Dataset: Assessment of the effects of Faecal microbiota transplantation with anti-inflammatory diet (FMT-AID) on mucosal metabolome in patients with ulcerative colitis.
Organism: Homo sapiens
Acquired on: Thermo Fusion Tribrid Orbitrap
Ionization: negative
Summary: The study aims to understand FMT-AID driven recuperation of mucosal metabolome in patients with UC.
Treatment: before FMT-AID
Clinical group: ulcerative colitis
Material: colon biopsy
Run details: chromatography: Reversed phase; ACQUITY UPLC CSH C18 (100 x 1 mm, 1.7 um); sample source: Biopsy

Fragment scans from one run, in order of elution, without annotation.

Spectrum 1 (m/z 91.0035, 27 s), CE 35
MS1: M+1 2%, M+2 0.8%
# m/z (Th)	rel_int
60.6455	100.0
74.5466	96.7

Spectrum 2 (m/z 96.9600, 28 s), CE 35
# m/z (Th)	rel_int
96.9594	100.0
79.9567	36.0
78.9584	24.6

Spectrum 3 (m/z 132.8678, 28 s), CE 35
# m/z (Th)	rel_int
132.8671	100.0
115.9198	94.3
100.9330	44.8
104.9855	14.7
99.9250	14.3
120.8561	8.6

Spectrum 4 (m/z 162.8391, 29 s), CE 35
# m/z (Th)	rel_int
162.8380	100.0
134.9848	12.3
145.8902	8.5
101.0891	8.0
149.0206	6.4
59.0300	6.3
131.9398	6.1

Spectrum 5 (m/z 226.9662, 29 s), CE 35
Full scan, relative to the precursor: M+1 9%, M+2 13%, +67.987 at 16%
# m/z (Th)	rel_int
130.9828	100.0
158.9776	66.2
102.9880	31.0
86.9932	14.9
114.9880	12.2
152.9167	11.7
180.9116	11.1

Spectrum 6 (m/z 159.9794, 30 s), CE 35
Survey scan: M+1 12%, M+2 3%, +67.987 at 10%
# m/z (Th)	rel_int
131.9834	100.0
103.9887	87.7
87.9940	17.0
102.9880	15.9
130.9828	11.4
159.9783	4.3

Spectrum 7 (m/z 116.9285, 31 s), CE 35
# m/z (Th)	rel_int
116.9278	100.0
99.9251	90.9
73.0290	4.5
100.9253	3.9

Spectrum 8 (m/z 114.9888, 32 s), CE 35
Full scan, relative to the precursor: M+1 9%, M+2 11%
# m/z (Th)	rel_int
97.9306	100.0
52.5575	39.4
64.7042	34.0
59.3348	33.1
64.8312	30.3

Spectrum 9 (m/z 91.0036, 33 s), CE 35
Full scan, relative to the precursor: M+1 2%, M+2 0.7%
# m/z (Th)	rel_int
69.1304	100.0
53.0812	99.8
60.7257	90.0
56.4370	84.9
53.2335	84.3
58.7013	81.5

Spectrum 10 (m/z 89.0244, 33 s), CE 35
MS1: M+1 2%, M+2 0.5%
# m/z (Th)	rel_int
89.0238	100.0

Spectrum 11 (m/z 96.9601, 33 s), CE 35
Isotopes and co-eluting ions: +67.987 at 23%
# m/z (Th)	rel_int
96.9595	100.0
79.9568	33.8
78.9585	17.1
93.1136	2.6

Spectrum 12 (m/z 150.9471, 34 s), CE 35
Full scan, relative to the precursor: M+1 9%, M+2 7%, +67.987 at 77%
# m/z (Th)	rel_int
131.8352	100.0
72.7703	90.1
76.3249	89.6
50.7438	86.0
82.6560	82.7
63.4338	81.2

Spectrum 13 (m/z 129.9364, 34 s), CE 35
# m/z (Th)	rel_int
61.9877	100.0
88.0399	38.7
58.0135	26.3
77.9899	23.5
112.0175	23.2

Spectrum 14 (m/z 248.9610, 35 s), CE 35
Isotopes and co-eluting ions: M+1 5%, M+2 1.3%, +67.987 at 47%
# m/z (Th)	rel_int
112.9846	100.0

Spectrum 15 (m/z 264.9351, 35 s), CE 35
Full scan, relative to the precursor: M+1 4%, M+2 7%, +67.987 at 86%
# m/z (Th)	rel_int
112.9846	100.0

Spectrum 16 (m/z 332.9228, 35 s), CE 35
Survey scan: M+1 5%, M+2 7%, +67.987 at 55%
# m/z (Th)	rel_int
112.9846	100.0

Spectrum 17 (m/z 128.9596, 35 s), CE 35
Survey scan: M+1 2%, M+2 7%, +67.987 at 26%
# m/z (Th)	rel_int
82.9296	100.0
93.7701	96.9
115.8530	93.9
67.9114	93.2
108.5586	92.5
79.2445	88.8
73.4938	83.7

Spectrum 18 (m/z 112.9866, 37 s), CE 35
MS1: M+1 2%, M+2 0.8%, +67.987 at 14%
# m/z (Th)	rel_int
84.9901	100.0
112.9849	45.4
93.5198	5.3
69.2817	4.6
110.5513	4.6
50.3094	4.3
78.8136	4.1
78.5554	4.0

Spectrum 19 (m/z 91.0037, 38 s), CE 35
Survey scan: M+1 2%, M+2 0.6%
# m/z (Th)	rel_int
51.7645	100.0
57.5713	85.8
54.2053	84.6
89.3405	73.8

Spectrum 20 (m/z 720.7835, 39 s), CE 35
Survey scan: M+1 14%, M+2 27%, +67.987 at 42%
# m/z (Th)	rel_int
112.9849	100.0
248.9593	31.9
316.9465	15.8
180.9720	12.6
332.9204	9.7
264.9328	5.5
124.0067	4.0

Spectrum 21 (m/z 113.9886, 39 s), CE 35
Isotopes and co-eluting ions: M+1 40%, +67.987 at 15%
# m/z (Th)	rel_int
69.1199	100.0
87.0269	95.9
77.4042	94.7
73.0506	93.9
50.1660	93.3
69.6249	92.0
58.6824	86.8
80.4546	79.0
58.0974	76.4

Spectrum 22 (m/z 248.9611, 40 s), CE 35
# m/z (Th)	rel_int
124.0066	100.0
79.9568	10.5
112.9849	6.7

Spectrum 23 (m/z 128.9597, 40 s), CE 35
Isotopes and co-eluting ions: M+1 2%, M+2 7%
# m/z (Th)	rel_int
106.9584	100.0
85.7598	91.7
95.5509	87.2
94.5037	84.1
109.7333	83.6
52.8196	83.0
118.1066	79.0
60.8389	77.4
90.5044	74.6

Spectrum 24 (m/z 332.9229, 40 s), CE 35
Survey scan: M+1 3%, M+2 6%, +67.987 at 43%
# m/z (Th)	rel_int
124.0066	100.0
104.0347	16.3
112.9848	12.5
78.9584	10.3
79.9568	7.2
265.0463	6.9

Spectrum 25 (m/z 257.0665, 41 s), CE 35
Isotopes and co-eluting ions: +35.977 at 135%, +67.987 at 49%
# m/z (Th)	rel_int
124.0066	100.0
79.9567	11.6
78.9585	4.9

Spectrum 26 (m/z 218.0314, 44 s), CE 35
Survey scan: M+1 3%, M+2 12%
# m/z (Th)	rel_int
218.0301	100.0
87.0061	4.4
200.0340	4.2
86.0097	2.9
200.0196	2.0
170.0235	1.9
131.0128	1.3
172.0306	0.6

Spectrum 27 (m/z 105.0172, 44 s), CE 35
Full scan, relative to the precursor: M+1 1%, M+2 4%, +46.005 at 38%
# m/z (Th)	rel_int
105.0163	100.0
90.9615	65.5
75.0275	64.6
92.0303	52.4

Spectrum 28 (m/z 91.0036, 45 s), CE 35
# m/z (Th)	rel_int
62.1863	100.0
63.9452	96.3
64.6545	94.1
50.8781	87.8

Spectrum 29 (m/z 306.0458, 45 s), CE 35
# m/z (Th)	rel_int
288.0333	100.0
174.0233	97.0
175.0196	71.3
131.0129	27.7
130.0165	25.5
306.0438	19.5
262.0369	14.6
244.0264	14.3
115.0201	10.7
175.0408	7.9
126.0025	7.7
218.0302	6.5
124.0066	4.3

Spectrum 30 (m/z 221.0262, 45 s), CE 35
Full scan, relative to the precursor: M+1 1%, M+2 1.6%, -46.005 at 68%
# m/z (Th)	rel_int
175.0196	100.0

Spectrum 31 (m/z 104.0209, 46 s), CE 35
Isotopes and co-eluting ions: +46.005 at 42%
# m/z (Th)	rel_int
74.0242	100.0

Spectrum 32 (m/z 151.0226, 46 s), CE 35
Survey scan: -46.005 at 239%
# m/z (Th)	rel_int
105.0165	100.0

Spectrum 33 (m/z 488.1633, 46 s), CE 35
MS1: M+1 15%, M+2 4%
# m/z (Th)	rel_int
146.0452	100.0
128.0347	21.4
102.0555	15.2

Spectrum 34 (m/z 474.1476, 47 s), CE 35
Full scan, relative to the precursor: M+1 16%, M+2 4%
# m/z (Th)	rel_int
132.0294	100.0
88.0399	14.2
115.0031	5.9

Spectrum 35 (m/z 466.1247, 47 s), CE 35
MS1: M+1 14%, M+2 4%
# m/z (Th)	rel_int
124.0065	100.0

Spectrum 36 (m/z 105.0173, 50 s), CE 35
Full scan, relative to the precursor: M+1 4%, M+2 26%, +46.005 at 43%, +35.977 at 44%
# m/z (Th)	rel_int
105.0186	100.0
75.0082	31.1
72.9923	5.1
56.0776	2.8

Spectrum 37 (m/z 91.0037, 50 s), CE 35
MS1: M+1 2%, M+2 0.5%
# m/z (Th)	rel_int
86.4546	100.0
73.1218	93.7
84.6621	87.1
84.7397	85.4
61.3031	83.7
63.7477	79.6
58.3600	77.4
71.0339	74.1

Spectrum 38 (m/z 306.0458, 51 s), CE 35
# m/z (Th)	rel_int
174.0232	100.0
288.0335	83.0
175.0195	64.2
131.0128	24.2
130.0163	20.6
96.9687	20.0
208.0276	18.1
270.1558	17.9
102.9561	17.6
306.0445	16.7
78.9582	13.0
288.0516	12.6
244.0271	12.3
262.0376	11.6

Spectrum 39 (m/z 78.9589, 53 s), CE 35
# m/z (Th)	rel_int
78.9585	100.0
62.9634	1.1

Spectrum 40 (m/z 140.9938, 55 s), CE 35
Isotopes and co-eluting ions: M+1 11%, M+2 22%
# m/z (Th)	rel_int
78.9584	100.0
96.9689	29.1
122.9651	14.8
96.9594	4.8

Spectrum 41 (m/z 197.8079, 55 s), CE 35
# m/z (Th)	rel_int
162.8382	100.0
197.8070	47.8
160.8414	38.6

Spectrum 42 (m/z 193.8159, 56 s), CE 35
# m/z (Th)	rel_int
158.8457	100.0
193.8145	32.1

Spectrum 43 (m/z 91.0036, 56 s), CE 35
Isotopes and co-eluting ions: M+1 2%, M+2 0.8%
# m/z (Th)	rel_int
72.4385	100.0
72.5374	94.9
63.8878	90.2
56.2793	89.1
59.1924	85.2
66.9990	76.1
65.1508	75.1

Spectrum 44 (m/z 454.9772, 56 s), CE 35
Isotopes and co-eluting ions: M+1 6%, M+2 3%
# m/z (Th)	rel_int
259.0213	100.0
96.9690	50.1
78.9585	8.9
356.9978	8.2
199.0004	4.6

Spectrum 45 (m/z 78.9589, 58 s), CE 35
# m/z (Th)	rel_int
78.9584	100.0
62.9636	1.2

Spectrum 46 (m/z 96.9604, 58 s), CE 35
# m/z (Th)	rel_int
78.9584	100.0
96.9595	5.6

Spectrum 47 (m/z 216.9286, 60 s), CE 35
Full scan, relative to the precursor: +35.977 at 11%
# m/z (Th)	rel_int
96.9689	100.0
78.9584	82.3
96.9595	16.4
198.9168	8.8

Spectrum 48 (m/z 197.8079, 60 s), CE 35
# m/z (Th)	rel_int
162.8382	100.0
197.8069	50.2
160.8413	38.4

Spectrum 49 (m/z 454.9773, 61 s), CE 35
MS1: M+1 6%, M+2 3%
# m/z (Th)	rel_int
259.0213	100.0
96.9690	49.3
78.9585	8.4
356.9979	7.7
199.0003	4.4

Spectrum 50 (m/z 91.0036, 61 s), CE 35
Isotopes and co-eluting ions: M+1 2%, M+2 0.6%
# m/z (Th)	rel_int
59.8996	100.0
58.9091	99.9
85.5020	99.6
72.9119	94.1
56.7182	90.7

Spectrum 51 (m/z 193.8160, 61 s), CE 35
# m/z (Th)	rel_int
158.8458	100.0
193.8145	33.0

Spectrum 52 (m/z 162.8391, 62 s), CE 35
# m/z (Th)	rel_int
162.8381	100.0
103.0030	3.8
80.9741	3.6
59.0825	2.5
106.9826	2.5
132.9198	2.5
109.0871	2.4

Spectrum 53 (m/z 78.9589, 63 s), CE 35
# m/z (Th)	rel_int
78.9584	100.0
62.9635	1.0

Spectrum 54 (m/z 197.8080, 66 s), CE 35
# m/z (Th)	rel_int
162.8382	100.0
197.8070	47.4
160.8414	39.1

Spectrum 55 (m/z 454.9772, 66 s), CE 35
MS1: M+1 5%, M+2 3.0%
# m/z (Th)	rel_int
259.0213	100.0
96.9690	47.5
356.9978	8.6
78.9585	8.6
199.0003	4.3

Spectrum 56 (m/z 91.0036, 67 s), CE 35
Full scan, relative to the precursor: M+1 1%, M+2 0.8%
# m/z (Th)	rel_int
84.3999	100.0
88.2939	99.2
50.1588	96.8
54.6441	91.6
87.8392	86.9
84.5987	86.1
86.2718	84.3

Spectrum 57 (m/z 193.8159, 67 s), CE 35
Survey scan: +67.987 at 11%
# m/z (Th)	rel_int
158.8458	100.0
193.8145	37.1

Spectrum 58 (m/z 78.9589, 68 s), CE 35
# m/z (Th)	rel_int
78.9585	100.0
62.9635	1.3

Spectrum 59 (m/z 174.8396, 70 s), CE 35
# m/z (Th)	rel_int
174.8385	100.0
132.0292	8.6
116.9277	6.6
78.9583	5.0
88.0395	3.4
81.9254	2.0
110.9882	1.9
135.9577	1.8

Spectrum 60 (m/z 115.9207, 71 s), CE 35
# m/z (Th)	rel_int
99.9252	100.0
115.9199	95.0
74.0240	10.5
98.0239	5.2

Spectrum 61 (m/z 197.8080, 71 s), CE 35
# m/z (Th)	rel_int
162.8382	100.0
197.8070	46.5
160.8413	39.7

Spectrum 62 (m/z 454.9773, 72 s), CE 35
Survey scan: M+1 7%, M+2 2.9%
# m/z (Th)	rel_int
259.0213	100.0
96.9690	48.2
78.9585	8.8
356.9979	8.8
199.0003	4.2

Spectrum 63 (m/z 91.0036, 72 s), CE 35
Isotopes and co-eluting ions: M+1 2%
# m/z (Th)	rel_int
87.7850	100.0
70.9643	85.8
62.2347	77.3
60.3706	77.1
66.8256	73.4
51.8652	69.5

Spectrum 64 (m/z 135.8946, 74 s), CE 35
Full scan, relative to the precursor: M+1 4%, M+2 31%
# m/z (Th)	rel_int
135.8939	100.0
100.9252	21.7
99.9250	4.6
89.0238	2.1
85.9288	1.0
67.9987	1.0

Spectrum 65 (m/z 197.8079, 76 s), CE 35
# m/z (Th)	rel_int
162.8382	100.0
197.8070	45.7
160.8413	36.6

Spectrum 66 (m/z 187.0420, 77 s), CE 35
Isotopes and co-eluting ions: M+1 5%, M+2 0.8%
# m/z (Th)	rel_int
96.9690	100.0
78.9584	59.8
115.0201	55.3
187.0408	47.8

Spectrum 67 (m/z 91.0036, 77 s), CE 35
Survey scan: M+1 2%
# m/z (Th)	rel_int
63.9208	100.0
68.7890	95.8
50.6827	91.7
62.4427	82.2

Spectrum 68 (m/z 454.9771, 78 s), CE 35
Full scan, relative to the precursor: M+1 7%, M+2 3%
# m/z (Th)	rel_int
259.0213	100.0
96.9690	47.9
356.9979	9.0
78.9585	8.3
199.0004	4.1

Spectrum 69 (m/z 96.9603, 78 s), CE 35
# m/z (Th)	rel_int
78.9585	100.0
96.9595	6.8

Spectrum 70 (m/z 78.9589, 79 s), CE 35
# m/z (Th)	rel_int
78.9584	100.0
62.9635	1.0

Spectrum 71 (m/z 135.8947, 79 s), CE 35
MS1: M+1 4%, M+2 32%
# m/z (Th)	rel_int
135.8939	100.0
100.9253	21.5
99.9250	2.9
89.0238	1.0

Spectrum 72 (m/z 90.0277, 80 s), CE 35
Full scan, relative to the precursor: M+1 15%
# m/z (Th)	rel_int
90.0272	100.0
54.3835	5.9
56.7916	5.2
72.7104	5.0
60.8685	5.0
52.5561	5.0
53.6661	4.9
74.2999	4.8
58.4215	4.8
56.7277	4.6
84.9664	4.6
65.5185	4.5
87.6961	4.5
79.8570	4.3

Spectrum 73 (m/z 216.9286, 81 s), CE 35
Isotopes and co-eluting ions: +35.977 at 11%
# m/z (Th)	rel_int
96.9690	100.0
78.9584	80.7
96.9595	23.1
198.9168	8.9
154.8972	4.4
170.8921	4.3
116.9275	4.1

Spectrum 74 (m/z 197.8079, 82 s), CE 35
# m/z (Th)	rel_int
162.8382	100.0
197.8070	48.7
160.8413	38.2

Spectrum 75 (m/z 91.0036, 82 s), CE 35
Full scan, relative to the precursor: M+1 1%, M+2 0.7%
# m/z (Th)	rel_int
74.9230	100.0
63.8013	93.2
73.1520	92.0
83.6550	86.0

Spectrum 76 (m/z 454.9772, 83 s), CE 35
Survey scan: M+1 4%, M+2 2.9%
# m/z (Th)	rel_int
259.0212	100.0
96.9690	51.8
78.9584	8.7
356.9979	8.5
199.0002	4.4

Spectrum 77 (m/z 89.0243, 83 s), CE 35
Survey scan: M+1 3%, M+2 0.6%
# m/z (Th)	rel_int
89.0238	100.0
87.0080	1.7

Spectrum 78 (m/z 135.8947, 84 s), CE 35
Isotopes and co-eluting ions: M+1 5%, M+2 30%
# m/z (Th)	rel_int
135.8939	100.0
100.9253	22.9
99.9252	6.3
88.3768	1.0

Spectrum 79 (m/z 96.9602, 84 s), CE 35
# m/z (Th)	rel_int
78.9585	100.0
96.9595	14.9
79.9568	5.8

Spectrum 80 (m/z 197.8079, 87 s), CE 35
# m/z (Th)	rel_int
162.8382	100.0
197.8069	47.5
160.8413	38.1

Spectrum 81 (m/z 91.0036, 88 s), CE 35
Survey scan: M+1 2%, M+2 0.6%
# m/z (Th)	rel_int
79.5424	100.0
55.8639	89.8
63.8368	83.1
57.3688	83.0
61.4104	79.3
61.1611	73.6

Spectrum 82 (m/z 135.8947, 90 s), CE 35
# m/z (Th)	rel_int
92.0248	100.0
93.0281	41.7
135.8939	35.4
93.0219	9.1
65.0139	7.0
100.9252	6.6

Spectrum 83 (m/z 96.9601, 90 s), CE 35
# m/z (Th)	rel_int
78.9584	100.0
96.9594	39.5
79.9567	13.9

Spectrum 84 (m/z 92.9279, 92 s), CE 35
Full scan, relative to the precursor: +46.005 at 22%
# m/z (Th)	rel_int
92.9274	100.0
53.6861	5.5
56.3016	5.1

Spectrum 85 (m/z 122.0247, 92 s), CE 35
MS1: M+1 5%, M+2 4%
# m/z (Th)	rel_int
122.0241	100.0
78.0342	29.9
94.0292	25.8
53.0078	10.8
52.9494	10.8
81.8676	10.7
111.0408	10.3
75.9823	10.2

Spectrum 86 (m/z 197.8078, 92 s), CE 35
# m/z (Th)	rel_int
162.8382	100.0
197.8069	47.5
160.8413	38.7

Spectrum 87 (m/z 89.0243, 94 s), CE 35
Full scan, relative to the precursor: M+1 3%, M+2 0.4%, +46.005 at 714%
# m/z (Th)	rel_int
89.0238	100.0
74.0086	0.7

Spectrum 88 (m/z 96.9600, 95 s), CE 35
# m/z (Th)	rel_int
78.9584	100.0
96.9594	68.2
79.9567	25.3

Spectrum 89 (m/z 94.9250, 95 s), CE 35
# m/z (Th)	rel_int
94.9244	100.0
85.0255	7.7

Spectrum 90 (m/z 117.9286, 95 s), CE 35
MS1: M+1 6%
# m/z (Th)	rel_int
117.9279	100.0
100.9253	87.9

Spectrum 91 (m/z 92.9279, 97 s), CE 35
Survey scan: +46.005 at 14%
# m/z (Th)	rel_int
92.9274	100.0
62.6777	6.3
67.0584	5.8
57.2626	5.3
